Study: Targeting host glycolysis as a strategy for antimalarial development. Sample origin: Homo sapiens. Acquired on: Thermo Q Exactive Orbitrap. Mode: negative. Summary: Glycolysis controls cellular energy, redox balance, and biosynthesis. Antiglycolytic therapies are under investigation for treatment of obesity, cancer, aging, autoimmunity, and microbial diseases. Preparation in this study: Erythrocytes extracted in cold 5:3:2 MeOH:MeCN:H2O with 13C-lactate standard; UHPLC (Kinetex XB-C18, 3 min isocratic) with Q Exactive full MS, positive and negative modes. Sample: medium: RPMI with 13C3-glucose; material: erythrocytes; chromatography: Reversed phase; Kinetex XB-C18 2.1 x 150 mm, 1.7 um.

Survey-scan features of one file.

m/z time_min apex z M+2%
225.088 1.74 1.2e4 - -
207.105 1.74 1.1e4 - -
187.072 1.74 1.1e4 - -
175.995 1.74 1.1e4 - -
197.092 1.74 1.1e4 - -
152.071 1.74 1.0e4 - -
176.970 1.74 9.7e3 - -
157.011 1.74 9.1e3 - -
223.118 1.74 8.7e3 - -
210.060 1.74 7.7e3 - -
348.102 1.76 1.0e4 - -
195.077 1.76 8.6e3 - -
116.024 1.77 1.1e4 - -
176.046 1.77 1.1e4 - -
174.946 1.77 9.6e3 - -
144.102 1.77 7.8e3 - -
118.968 1.81 9.6e3 - -
170.027 1.81 8.8e3 - -
138.038 1.82 8.8e3 - -
139.058 1.83 1.0e4 - -
163.050 1.86 7.6e3 - -
97.028 1.87 9.1e3 - -
140.082 1.89 1.0e4 - -
136.015 1.90 9.8e3 - -
198.051 1.90 9.5e3 - -
167.056 1.91 8.5e3 - -
60.987 1.92 1.2e4 - -
100.984 1.94 1.2e4 - -
183.004 1.94 8.5e3 - -
348.102 1.95 1.0e4 - -
305.023 1.96 7.8e3 - -
124.998 1.98 1.2e4 - -
270.943 1.98 9.8e3 - -
96.031 1.99 9.6e3 - -
171.065 1.99 9.5e3 - -
238.119 1.99 8.7e3 - -
201.113 1.99 8.7e3 - -
142.995 1.99 8.3e3 - -
180.050 1.99 8.3e3 - -
242.220 2.00 1.0e4 - -
